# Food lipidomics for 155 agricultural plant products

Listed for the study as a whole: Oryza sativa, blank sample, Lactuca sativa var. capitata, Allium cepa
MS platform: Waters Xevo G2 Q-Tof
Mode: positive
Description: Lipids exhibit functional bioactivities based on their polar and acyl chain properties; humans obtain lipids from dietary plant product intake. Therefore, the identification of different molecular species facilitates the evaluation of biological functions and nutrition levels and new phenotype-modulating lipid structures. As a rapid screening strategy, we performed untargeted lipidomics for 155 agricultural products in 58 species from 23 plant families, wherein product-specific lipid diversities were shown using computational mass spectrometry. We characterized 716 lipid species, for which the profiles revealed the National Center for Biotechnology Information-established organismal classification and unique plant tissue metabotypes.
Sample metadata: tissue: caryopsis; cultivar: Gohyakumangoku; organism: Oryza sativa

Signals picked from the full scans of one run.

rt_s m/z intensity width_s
768 714.505 7.8e2 2
768 215.132 6.9e2 2
769 193.125 6.3e2 2
769 201.113 1.1e3 4
769 413.269 7.2e2 3
769 167.108 8.2e2 10
769 157.082 7.5e2 2
769 179.108 7.0e2 2
769 185.119 6.9e2 3
769 211.135 1.3e3 10
769 246.167 7.2e2 3
769 267.116 7.1e2 2
770 255.159 7.1e2 5
770 205.088 6.2e2 7
770 274.175 5.9e2 2
770 111.081 6.2e2 3
771 141.092 1.3e3 1
771 151.099 1.0e3 2
771 229.144 7.3e2 2
771 193.143 6.2e2 3
771 139.051 9.1e2 3
771 262.154 6.0e2 2
771 251.186 1.2e3 3
771 144.983 1.2e3 2
771 115.077 9.1e2 4
771 237.178 8.2e2 2
771 155.108 6.4e2 4
771 213.112 1.1e3 3
771 253.144 7.3e2 9
772 183.102 1.4e3 9
772 199.135 6.1e2 2
772 267.156 6.8e2 2
772 197.118 5.8e2 11
772 255.159 7.8e2 3
773 188.959 1.3e3 10
773 171.146 1.1e3 3
773 260.156 6.3e2 2
773 241.147 6.3e2 3
773 146.979 6.6e2 2
773 151.099 9.0e2 1
773 253.182 8.5e2 2
774 183.105 1.2e3 3
774 267.118 8.2e2 4
774 274.168 6.6e2 8
774 123.932 5.9e2 3
774 121.121 9.2e2 2
774 209.118 9.0e2 9
774 155.071 6.3e2 3
774 229.142 1.3e3 3
774 193.148 6.1e2 4
774 302.199 6.5e2 3
774 246.174 6.2e2 4
775 201.111 1.2e3 1
775 255.161 7.6e2 4
775 156.076 8.8e2 5
775 129.104 9.9e2 2
775 193.143 8.2e2 3
775 195.104 6.4e2 2
775 251.185 1.2e3 3
776 245.135 8.9e2 2
776 211.099 8.6e2 1
776 190.958 1.7e3 2
776 139.047 1.3e3 1
776 288.182 1.0e3 4
776 139.076 7.6e2 2
776 157.084 6.8e2 1
777 279.163 1.0e3 2
777 201.116 8.0e2 3
777 318.186 7.3e2 4
777 193.124 7.0e2 7
777 157.087 1.1e3 3
777 197.151 6.1e2 2
778 211.095 7.7e2 2
778 229.147 6.9e2 3
778 186.043 5.9e2 2
778 260.150 8.5e2 6
778 272.146 8.1e2 2
778 257.213 6.4e2 2
778 251.182 1.0e3 2
778 239.128 7.9e2 1
778 213.146 6.8e2 4
779 139.045 7.7e2 2
779 274.163 6.1e2 2
779 253.139 8.4e2 4
779 279.158 7.8e2 2
779 267.158 6.2e2 2
779 185.083 6.1e2 2
779 241.146 5.9e2 1
779 253.147 7.0e2 3
779 187.098 6.3e2 5
779 211.135 1.5e3 11
780 171.151 1.1e3 11
780 244.156 7.6e2 5
780 262.164 6.9e2 4
780 209.151 8.9e2 2
780 225.112 8.1e2 18
780 195.135 6.0e2 3
780 228.196 1.1e3 11
781 167.106 7.3e2 2
781 121.122 6.5e2 4
781 229.105 8.3e2 1
781 209.120 6.2e2 3
781 255.157 9.7e2 3
781 271.196 7.8e2 2
781 267.162 6.8e2 2
781 246.170 6.5e2 6
781 193.122 6.9e2 3
781 119.088 6.3e2 2
782 213.114 1.3e3 13
782 149.025 8.9e2 2
782 225.115 8.7e2 3
782 171.104 8.4e2 7
782 269.139 8.4e2 5
782 274.160 7.6e2 3
782 200.061 6.7e2 3
782 272.148 6.0e2 2
782 260.146 1.2e3 3
782 195.123 1.1e3 2
782 274.166 8.3e2 2
782 185.082 9.6e2 2
782 251.129 9.3e2 3
782 121.126 7.3e2 3
782 201.110 6.8e2 5
782 111.081 6.3e2 1
782 288.184 1.0e3 2
782 195.101 7.2e2 2
783 188.959 1.4e3 4
783 253.146 9.0e2 2
783 276.144 6.2e2 2
783 115.075 6.0e2 2
783 155.107 1.1e3 11
784 151.096 8.5e2 4
784 169.124 7.8e2 3
784 171.148 1.2e3 4
784 260.151 8.6e2 4
784 101.058 7.3e2 1
784 304.179 1.2e3 1
784 229.146 1.0e3 4
784 171.106 9.2e2 1
784 391.283 5.9e2 2
784 258.166 5.9e2 3
784 211.097 1.3e3 3
784 279.165 9.8e2 2
785 190.955 1.4e3 2
785 187.097 8.5e2 3
785 165.093 6.2e2 5
785 267.123 8.8e2 9
785 119.090 8.1e2 12
785 244.154 7.7e2 17
785 105.957 6.4e2 1
785 288.177 7.1e2 1
786 167.108 1.0e3 9
786 239.128 9.4e2 8
786 193.126 7.6e2 1
786 267.118 6.5e2 4
786 171.153 9.4e2 2
786 251.188 8.8e2 4
786 157.089 8.7e2 3
786 255.161 7.4e2 3
786 253.137 6.4e2 3
786 188.964 1.5e3 1
786 201.116 1.0e3 6
787 274.167 1.0e3 4
787 139.051 9.2e2 2
787 193.119 7.3e2 3
787 165.095 6.0e2 6
788 187.097 9.9e2 2
788 209.117 7.6e2 6
788 255.123 6.5e2 4
789 119.087 8.5e2 4
789 182.188 7.9e2 5
789 113.062 7.2e2 6
789 195.128 1.1e3 5
789 260.145 1.0e3 4
789 171.146 1.6e3 5
789 197.116 9.4e2 23
789 171.101 8.6e2 3
790 251.126 6.6e2 5
791 147.983 6.8e2 4
791 179.106 6.0e2 7
791 188.958 1.5e3 16
791 253.143 9.0e2 8
791 241.144 8.6e2 16
792 185.116 9.3e2 13
792 155.114 7.7e2 3
792 195.104 7.0e2 7
792 255.126 6.7e2 4
793 272.151 9.5e2 5
793 251.185 9.1e2 19
793 195.142 7.2e2 4
793 153.091 6.6e2 12
793 262.168 5.8e2 6
794 246.167 7.1e2 5
794 214.115 6.3e2 5
794 244.157 5.9e2 5
794 229.111 5.9e2 4
794 251.159 1.1e3 4
794 260.154 9.6e2 5
794 195.132 7.4e2 5
795 187.096 6.8e2 9
796 171.148 1.3e3 10
796 190.959 1.3e3 18
796 155.109 7.8e2 4
796 111.081 6.4e2 15
796 271.156 6.1e2 11
796 225.114 6.1e2 4
796 223.129 1.2e3 5
796 218.140 5.9e2 8
797 105.955 9.9e2 15
797 237.149 6.2e2 9
798 213.147 9.6e2 10
798 244.156 8.5e2 5
798 245.137 7.9e2 11
798 318.189 6.1e2 4
798 157.085 1.0e3 6
798 193.124 6.8e2 3
799 171.104 1.0e3 10
799 229.107 7.8e2 12
799 391.279 6.1e2 8
799 246.173 8.9e2 8
799 255.156 7.8e2 7
800 209.123 7.0e2 4
801 234.131 1.0e3 4
801 195.138 7.2e2 6
801 201.118 6.9e2 6
801 215.126 6.2e2 10
801 265.138 6.4e2 3
802 139.076 7.7e2 2
802 195.125 9.4e2 7
802 262.167 7.8e2 7
803 193.122 5.9e2 4
804 139.049 9.7e2 16
804 151.105 8.6e2 4
804 201.111 7.5e2 7
804 391.287 7.2e2 5
804 199.134 6.3e2 6
804 123.081 1.7e3 8
804 157.089 1.1e3 4
804 239.133 1.1e3 4
804 241.104 7.0e2 5
804 165.092 6.1e2 9
804 217.110 5.9e2 4
805 139.078 1.0e3 3
805 171.101 9.8e2 5
805 211.098 8.8e2 10
805 223.133 7.7e2 9
806 141.094 1.0e3 8
806 225.115 8.3e2 6
806 215.129 7.0e2 2
806 185.118 1.0e3 10
806 255.161 9.0e2 7
806 288.181 8.5e2 17
806 229.104 6.0e2 3
807 244.153 1.0e3 3
807 115.077 8.2e2 4
807 119.089 8.2e2 6
807 246.135 7.9e2 2
807 213.152 7.6e2 2
807 255.121 6.5e2 4
807 195.104 6.2e2 6
807 241.143 9.5e2 4
807 121.102 8.5e2 2
807 199.095 7.4e2 3
807 267.153 6.8e2 4
807 181.083 6.4e2 2
808 274.167 9.2e2 2
808 255.157 9.5e2 3
808 391.284 5.9e2 3
809 269.137 1.0e3 16
809 262.163 6.8e2 3
809 181.119 1.0e3 2
809 197.121 7.9e2 2
809 179.107 6.5e2 8
809 213.113 1.4e3 10
809 139.052 7.9e2 3
809 185.079 7.6e2 5
809 170.130 1.2e3 3
809 213.145 7.1e2 2
809 267.161 6.0e2 2
810 171.147 1.4e3 5
810 228.196 1.4e3 6
810 137.097 8.6e2 3
810 129.098 8.0e2 2
810 193.120 7.1e2 2
810 244.160 6.5e2 3
810 195.135 9.8e2 5
810 201.114 9.5e2 6
810 111.082 6.8e2 5
810 139.049 1.0e3 11
810 153.093 8.2e2 12
810 276.145 6.8e2 2
810 239.127 1.1e3 4
810 171.103 1.1e3 9
810 157.087 1.1e3 8
810 304.177 9.0e2 3
810 229.106 6.7e2 2
811 241.139 8.5e2 2
811 204.123 6.4e2 2
811 288.170 8.6e2 2
811 255.119 7.2e2 2
811 193.125 6.9e2 2
812 262.159 6.1e2 3
812 223.133 6.4e2 1
812 269.139 1.0e3 3
812 263.172 9.0e2 2
812 171.133 8.5e2 2
812 153.091 7.6e2 2
812 227.202 6.5e2 6
813 267.152 1.0e3 2
813 245.140 7.9e2 4
813 229.144 1.8e3 4
813 141.091 9.6e2 7
813 185.078 6.0e2 4
813 279.160 5.9e2 2
813 225.150 7.6e2 5
813 227.091 7.5e2 2
813 295.153 6.3e2 2
813 302.198 6.0e2 3
814 119.086 1.4e3 2
814 187.096 6.9e2 2
814 151.111 6.0e2 2
814 101.061 8.4e2 1
814 225.198 6.1e2 3
814 157.082 8.9e2 2
814 272.147 8.2e2 3
814 151.097 6.0e2 1
814 195.139 9.3e2 2
814 171.151 9.2e2 4
814 129.099 7.8e2 2
814 227.199 7.5e2 4
814 199.134 6.5e2 4
815 105.955 8.5e2 6
815 197.118 8.4e2 8
815 195.105 7.8e2 3
815 223.131 6.2e2 3
815 185.082 6.4e2 9
815 301.168 6.0e2 2
815 153.093 7.9e2 3
816 209.117 1.3e3 5
816 115.076 8.2e2 5
816 130.159 7.6e2 3
816 213.149 9.3e2 5
816 211.094 8.3e2 5
816 125.095 8.1e2 1
816 269.169 6.2e2 4
816 237.145 7.5e2 2
816 139.075 7.4e2 5
817 229.144 1.5e3 5
817 274.163 8.4e2 2
817 257.137 7.1e2 3
817 127.075 6.0e2 16
817 183.138 5.9e2 2
817 239.129 9.7e2 5
817 183.102 1.8e3 5
817 255.159 1.3e3 10
817 225.111 8.2e2 3
817 169.121 6.9e2 3
817 269.135 6.1e2 3
818 171.103 1.1e3 9
818 211.098 7.3e2 3
818 213.155 1.1e3 2
818 111.079 8.3e2 3
819 129.103 1.2e3 4
819 251.185 1.0e3 1
819 153.095 8.8e2 4
819 246.172 1.1e3 1
819 111.085 7.4e2 1
819 119.083 6.1e2 2
819 260.150 1.3e3 5
819 269.140 7.6e2 3
819 229.108 7.3e2 3
819 195.102 6.9e2 3
819 213.113 1.6e3 10
819 155.107 1.3e3 16
819 257.140 9.7e2 2
819 225.116 8.7e2 4
819 195.133 8.1e2 2
820 109.103 7.6e2 2
820 271.193 7.0e2 1
820 179.108 6.3e2 5
820 255.120 7.0e2 5
820 262.165 1.1e3 2
820 225.112 9.1e2 4
820 215.128 9.0e2 2
821 157.086 1.3e3 10
821 229.149 9.4e2 2
821 119.087 7.7e2 4
821 113.060 7.0e2 2
821 243.120 7.3e2 6
822 267.162 8.3e2 6
822 267.121 7.8e2 4
822 257.136 9.7e2 3
822 237.108 6.2e2 4
823 228.196 1.3e3 16
823 253.145 1.0e3 7
823 197.120 7.9e2 4
823 225.145 7.5e2 3
823 302.194 7.3e2 1
823 151.112 6.3e2 2
823 134.120 6.0e2 1
